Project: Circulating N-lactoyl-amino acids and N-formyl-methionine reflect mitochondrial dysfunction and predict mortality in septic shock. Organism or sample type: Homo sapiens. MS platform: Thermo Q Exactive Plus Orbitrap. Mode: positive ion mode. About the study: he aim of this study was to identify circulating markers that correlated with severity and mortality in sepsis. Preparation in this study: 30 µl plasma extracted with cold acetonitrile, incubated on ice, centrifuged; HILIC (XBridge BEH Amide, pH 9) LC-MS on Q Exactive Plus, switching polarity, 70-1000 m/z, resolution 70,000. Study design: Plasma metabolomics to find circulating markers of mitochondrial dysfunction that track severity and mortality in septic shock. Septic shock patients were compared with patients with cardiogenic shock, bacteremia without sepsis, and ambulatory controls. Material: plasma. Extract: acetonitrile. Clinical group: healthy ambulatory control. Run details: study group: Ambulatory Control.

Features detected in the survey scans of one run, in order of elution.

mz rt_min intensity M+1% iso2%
155.043 7.07 6.6e4 - -
386.124 7.07 5.9e4 - -
218.109 7.07 5.1e4 - -
151.048 7.07 4.8e4 - -
300.969 7.07 3.9e4 - -
346.970 7.07 3.8e4 - -
577.086 7.07 3.6e4 - -
151.984 7.07 3.4e4 - -
304.162 7.07 3.4e4 - -
152.032 7.07 3.4e4 - -
193.010 7.07 3.3e4 - -
177.124 7.07 3.0e4 - -
242.030 7.07 3.0e4 - -
593.051 7.07 2.9e4 - -
231.066 7.09 2.9e4 - -
229.088 7.11 8.7e4 - -
196.010 7.11 8.0e4 - -
599.068 7.11 2.8e4 - -
185.032 7.14 1.6e5 - -
156.071 7.14 6.5e4 - -
446.136 7.14 5.2e4 - -
297.022 7.14 4.7e4 - -
139.050 7.14 2.9e4 - -
233.150 7.16 4.4e5 - -
242.090 7.16 1.0e5 - -
144.102 7.16 5.3e4 - -
346.072 7.16 2.7e4 - -
225.124 7.18 2.9e5 12 -
226.116 7.18 2.1e5 - -
204.134 7.18 1.7e5 - -
254.975 7.18 4.4e4 - -
375.099 7.20 8.4e4 - -
234.918 7.22 1.1e5 - -
164.921 7.22 7.3e4 - -
302.135 7.22 7.2e4 - -
472.985 7.22 4.2e4 - -
274.910 7.22 4.1e4 - -
250.949 7.22 4.0e4 - -
261.088 7.22 3.3e4 - -
517.173 7.22 2.9e4 - -
370.074 7.24 7.9e4 - -
298.138 7.24 5.5e4 - -
142.939 7.24 4.8e4 - -
314.111 7.24 4.1e4 - -
258.980 7.24 3.5e4 - -
402.098 7.24 3.2e4 - -
222.029 7.26 3.0e4 - -
290.171 7.28 1.6e5 11 -
206.055 7.28 1.1e5 - -
262.051 7.28 5.5e4 - -
318.177 7.28 5.2e4 - -
232.141 7.33 4.3e4 - -
185.077 7.35 5.8e4 - -
427.095 7.35 5.3e4 - -
530.788 7.35 3.0e4 69 -
263.160 7.37 3.3e4 - -
290.146 7.39 3.3e4 - -
279.155 7.41 7.6e4 - -
250.892 7.41 5.4e4 - -
276.156 7.46 1.9e5 12 -
288.088 7.46 5.3e4 - -
156.072 7.46 3.7e4 - -
262.140 7.46 3.0e4 - -
184.920 7.48 5.7e4 - -
226.988 7.48 3.9e4 - -
451.004 7.52 4.6e4 - -
154.061 7.52 4.2e4 - -
188.116 7.54 2.3e5 - -
375.224 7.54 1.3e5 - -
203.143 7.54 1.0e5 - -
119.090 7.54 9.8e4 - -
172.108 7.54 5.7e4 - -
259.140 7.54 4.5e4 - -
479.003 7.54 3.1e4 - -
158.129 7.56 7.9e4 - -
226.905 7.56 4.6e4 - -
204.148 7.59 2.1e5 - -
244.166 7.59 5.2e4 - -
242.879 7.59 2.7e4 - -
186.912 7.61 1.3e5 - -
399.145 7.61 9.6e4 - -
178.009 7.61 2.8e4 - -
203.053 7.63 3.6e4 - -
242.642 7.67 1.5e5 24 -
119.082 7.67 5.3e4 - -
144.928 7.69 4.5e5 - -
236.998 7.69 9.1e4 - -
457.021 7.74 4.7e4 - -
160.902 7.76 6.0e4 - -
284.889 7.76 4.6e4 - -
188.139 7.80 4.1e5 - -
78.956 7.80 5.4e4 - -
180.904 7.82 1.5e5 - -
174.124 7.82 1.4e5 - -
239.001 7.82 1.1e5 - -
262.907 7.82 1.0e5 - -
214.032 7.82 7.5e4 - -
279.686 7.82 6.9e4 29 -
228.146 7.82 3.7e4 - -
146.926 7.82 3.3e4 - -
246.933 7.82 3.0e4 - -
278.881 7.82 2.9e4 - -
164.930 7.89 4.6e5 - -
221.150 7.89 1.0e5 - -
236.899 7.89 3.4e4 - -
289.151 7.89 2.9e4 - -
224.139 7.93 3.0e4 - -
142.948 7.95 6.3e5 - -
75.055 7.95 5.1e5 - -
220.926 7.95 1.6e5 - -
389.973 7.95 1.3e5 - -
361.020 7.95 6.6e4 - -
204.134 7.95 5.2e4 - -
300.892 7.95 4.2e4 - -
172.108 7.95 3.6e4 - -
115.087 7.97 7.1e5 - -
88.076 7.97 4.9e5 - -
144.113 7.97 1.9e5 - -
190.132 7.97 1.5e5 - -
242.908 7.97 6.1e4 - -
202.886 7.97 5.9e4 - -
487.950 7.97 4.1e4 - -
141.114 7.97 4.1e4 - -
465.968 7.97 3.3e4 - -
383.965 7.97 3.1e4 - -
124.938 7.97 2.8e4 - -
70.065 8.00 3.1e5 - -
211.117 8.00 7.7e4 - -
340.884 8.00 3.2e4 - -
233.099 8.00 2.9e4 - -
142.123 8.00 2.9e4 - -
205.155 8.02 6.5e5 11 -
175.100 8.02 8.1e4 - -
315.068 8.02 6.7e4 - -
217.053 8.02 4.9e4 - -
195.121 8.02 4.0e4 - -
158.093 8.04 7.2e5 - -
219.083 8.04 6.3e5 6 -
114.091 8.04 4.6e5 - -
175.041 8.04 3.0e5 - -
175.132 8.04 2.5e5 - -
112.087 8.04 2.4e5 - -
148.108 8.04 9.3e4 - -
99.067 8.04 8.1e4 - -
241.065 8.04 7.6e4 - -
259.076 8.04 6.5e4 - -
542.103 8.04 6.4e4 - -
301.086 8.04 5.6e4 - -
491.169 8.04 5.3e4 - -
489.192 8.04 5.2e4 - -
116.074 8.04 4.8e4 - -
325.047 8.04 4.8e4 - -
513.151 8.04 4.5e4 - -
351.173 8.04 4.1e4 - -
145.108 8.06 2.1e5 - -
157.108 8.06 1.5e5 - -
520.121 8.06 7.6e4 - -
128.095 8.06 2.7e4 - -
74.096 8.08 2.5e5 - -
114.066 8.08 2.5e5 - -
235.057 8.08 1.4e5 - -
73.063 8.08 7.5e4 - -
393.194 8.08 7.5e4 - -
333.034 8.08 3.8e4 - -
415.176 8.08 3.6e4 - -
257.039 8.08 3.5e4 - -
180.074 8.08 3.3e4 - -
533.155 8.08 2.8e4 - -
349.230 8.10 7.2e5 13 -
70.065 8.10 6.4e5 - -
213.075 8.10 3.0e5 - -
84.044 8.10 2.5e5 - -
371.212 8.10 2.4e5 - -
177.061 8.10 1.5e5 - -
256.300 8.10 1.3e5 - -
295.078 8.10 1.2e5 - -
179.090 8.10 1.1e5 - -
253.096 8.10 7.6e4 - -
131.129 8.10 6.5e4 - -
173.103 8.10 4.9e4 - -
123.594 8.10 4.8e4 - -
275.038 8.10 4.5e4 - -
511.174 8.10 4.0e4 - -
138.054 8.10 2.8e4 - -
158.093 8.12 8.5e5 8 -
246.181 8.12 7.3e5 12 -
88.076 8.12 5.4e5 - -
104.071 8.12 3.2e5 - -
112.087 8.12 3.0e5 - -
161.120 8.12 1.9e5 - -
85.076 8.12 1.1e5 - -
365.188 8.12 1.1e5 - -
129.114 8.12 9.8e4 - -
146.093 8.12 9.6e4 - -
97.076 8.12 9.3e4 - -
98.060 8.12 8.6e4 - -
132.077 8.12 7.8e4 - -
128.082 8.12 6.7e4 - -
387.170 8.12 6.4e4 - -
87.079 8.12 6.1e4 - -
174.088 8.12 6.0e4 - -
122.096 8.12 4.6e4 - -
225.207 8.12 4.0e4 - -
131.094 8.12 3.8e4 - -
125.082 8.12 3.7e4 - -
143.093 8.12 2.9e4 - -
117.068 8.12 2.8e4 - -
191.139 8.14 8.3e5 8 -
116.107 8.14 2.6e5 - -
252.134 8.14 1.3e5 - -
74.024 8.14 1.2e5 - -
142.086 8.14 9.2e4 - -
117.102 8.14 7.7e4 - -
327.009 8.14 7.2e4 - -
281.087 8.14 6.6e4 - -
161.060 8.14 6.4e4 - -
150.086 8.14 3.3e4 - -
399.157 8.14 3.0e4 - -
564.085 8.14 2.8e4 - -
98.096 8.16 6.9e5 8 -
80.050 8.16 3.5e5 - -
205.092 8.16 2.0e5 - -
147.106 8.16 1.6e5 - -
175.102 8.16 1.2e5 - -
147.118 8.16 1.2e5 - -
239.106 8.16 5.6e4 - -
221.066 8.16 5.6e4 - -
116.066 8.16 4.2e4 - -
89.107 8.16 3.7e4 - -
457.141 8.16 3.7e4 - -
343.206 8.16 3.1e4 - -
152.082 8.16 2.8e4 - -
183.110 8.18 6.6e5 - -
175.109 8.18 4.0e5 - -
144.102 8.18 3.6e5 - -
99.092 8.18 3.6e5 7 -
162.126 8.18 3.0e5 - -
113.107 8.18 2.5e5 - -
207.051 8.18 2.2e5 - -
155.079 8.18 1.9e5 - -
175.144 8.18 1.8e5 - -
143.118 8.18 1.2e5 - -
351.198 8.18 1.1e5 - -
303.069 8.18 1.1e5 - -
175.096 8.18 1.0e5 - -
114.103 8.18 1.0e5 - -
173.862 8.18 9.6e4 - -
176.390 8.18 9.2e4 - -
112.076 8.18 8.3e4 - -
199.084 8.18 7.2e4 - -
101.107 8.18 7.1e4 - -
375.138 8.18 6.9e4 - -
439.203 8.18 6.9e4 - -
373.179 8.18 6.6e4 - -
337.182 8.18 6.3e4 - -
527.251 8.18 6.2e4 - -
132.077 8.18 4.7e4 - -
287.244 8.18 4.4e4 - -
131.084 8.18 4.0e4 - -
71.068 8.18 3.9e4 - -
528.113 8.18 3.6e4 - -
499.132 8.18 3.6e4 - -
119.126 8.18 3.5e4 - -
321.224 8.18 3.2e4 - -
527.134 8.18 3.1e4 - -
103.087 8.18 3.1e4 - -
125.107 8.18 3.0e4 - -
129.102 8.20 5.1e5 6 -
359.164 8.20 2.1e5 16 -
175.195 8.20 1.6e5 - -
175.091 8.20 1.3e5 - -
492.114 8.20 1.2e5 36 -
514.097 8.20 1.1e5 - -
175.086 8.20 9.8e4 - -
175.153 8.20 9.6e4 - -
293.218 8.20 9.5e4 - -
273.080 8.20 7.7e4 - -
175.276 8.20 6.3e4 - -
345.149 8.20 6.1e4 - -
485.144 8.20 6.0e4 - -
175.149 8.20 5.8e4 - -
133.101 8.20 4.3e4 - -
126.091 8.20 4.1e4 - -
315.200 8.20 4.0e4 - -
507.126 8.20 3.4e4 - -
495.123 8.20 3.4e4 - -
345.049 8.20 3.3e4 - -
312.156 8.20 2.8e4 - -
323.166 8.20 2.8e4 - -
289.053 8.22 1.9e5 - -
311.035 8.22 1.4e5 - -
85.065 8.22 1.1e5 - -
161.196 8.22 6.5e4 - -
190.157 8.22 5.6e4 - -
178.127 8.22 5.6e4 - -
463.161 8.22 5.5e4 - -
135.102 8.22 5.2e4 - -
638.220 8.22 5.1e4 - -
279.203 8.22 4.3e4 - -
134.071 8.22 4.0e4 - -
137.107 8.22 3.7e4 - -
305.027 8.22 3.1e4 - -
307.234 8.22 2.7e4 - -
185.069 8.24 1.8e5 - -
260.197 8.24 1.3e5 - -
477.150 8.24 5.7e4 - -
479.122 8.24 4.7e4 - -
505.149 8.24 3.1e4 - -
443.147 8.24 2.7e4 - -
179.128 8.26 5.0e5 20 -
170.098 8.26 1.1e5 - -
149.117 8.26 9.9e4 - -
171.053 8.26 5.1e4 - -
172.133 8.26 3.1e4 - -
106.086 8.26 2.9e4 - -
102.091 8.28 1.0e6 5 -
127.098 8.28 5.1e5 - -
357.249 8.28 4.0e5 21 -
134.101 8.28 3.7e5 - -
128.071 8.28 3.6e5 - -
231.069 8.28 9.7e4 - -
116.090 8.28 9.1e4 - -
536.078 8.28 6.5e4 - -
232.165 8.28 5.5e4 - -
147.121 8.28 5.5e4 - -
247.043 8.28 4.4e4 - -
142.061 8.28 4.3e4 - -
111.092 8.28 4.0e4 - -
387.030 8.28 3.9e4 - -
558.060 8.28 3.6e4 - -
367.031 8.28 3.5e4 - -
515.101 8.28 3.4e4 - -
430.994 8.28 3.3e4 - -
333.017 8.28 2.9e4 - -
150.027 8.28 2.8e4 - -
134.094 8.30 5.7e4 - -
82.065 8.30 3.8e4 - -
315.069 8.34 3.3e4 - -
114.066 8.38 2.6e5 - -
154.061 8.38 5.4e4 - -
116.066 8.38 4.3e4 - -
144.982 8.41 2.4e5 - -
146.980 8.41 1.1e5 - -
185.129 8.41 9.1e4 - -
369.250 8.41 6.5e4 - -
297.041 8.41 4.3e4 - -
257.303 8.41 2.7e4 - -
158.922 8.43 9.0e4 - -
368.998 8.43 2.7e4 - -
132.077 8.47 3.8e4 - -
116.075 8.47 3.5e4 - -
160.902 8.49 4.3e4 - -
128.954 8.51 6.6e5 - -
184.920 8.51 3.0e4 - -
158.118 8.55 3.1e4 - -
309.165 8.55 2.8e4 - -
144.928 8.57 2.6e5 - -
176.142 8.57 7.3e4 - -
197.126 8.57 3.7e4 - -
116.066 8.57 3.1e4 - -
130.123 8.60 7.5e4 - -
163.108 8.60 3.7e4 - -
133.093 8.60 3.4e4 - -
129.139 8.62 2.8e4 - -
186.912 8.64 6.4e4 - -
132.077 8.66 3.9e4 - -
87.046 8.68 3.9e4 - -
375.008 8.68 3.1e4 - -
132.077 8.79 3.9e4 - -
278.987 8.79 3.0e4 - -
298.188 8.81 1.5e5 15 -
368.001 8.89 2.8e4 - -
810.971 8.93 2.7e4 - -
189.087 8.95 1.9e5 - -
159.149 8.95 8.5e4 - -
227.064 8.95 2.9e4 - -
177.087 8.98 1.0e6 - -
367.991 8.98 9.7e5 12 -
128.954 8.98 5.8e5 - -
331.054 8.98 4.1e5 - -
317.085 8.98 2.4e5 12 -
465.968 8.98 2.1e5 - -
148.061 8.98 1.5e5 - -
405.947 8.98 1.3e5 14 -
198.037 8.98 5.0e4 - -
756.957 8.98 4.3e4 42 -
503.924 8.98 3.6e4 - -
192.033 8.98 2.9e4 - -
443.986 9.00 1.7e5 12 -
543.946 9.00 3.2e4 - -
230.006 9.00 3.1e4 - -
344.014 9.02 2.2e5 12 -
130.050 9.04 7.2e5 - -
302.020 9.04 1.4e5 12 -
712.993 9.04 8.8e4 38 -
324.002 9.04 8.8e4 - -
471.976 9.04 7.7e4 - -
365.996 9.04 6.8e4 - -
708.038 9.04 6.0e4 30 -
691.011 9.04 4.4e4 44 -
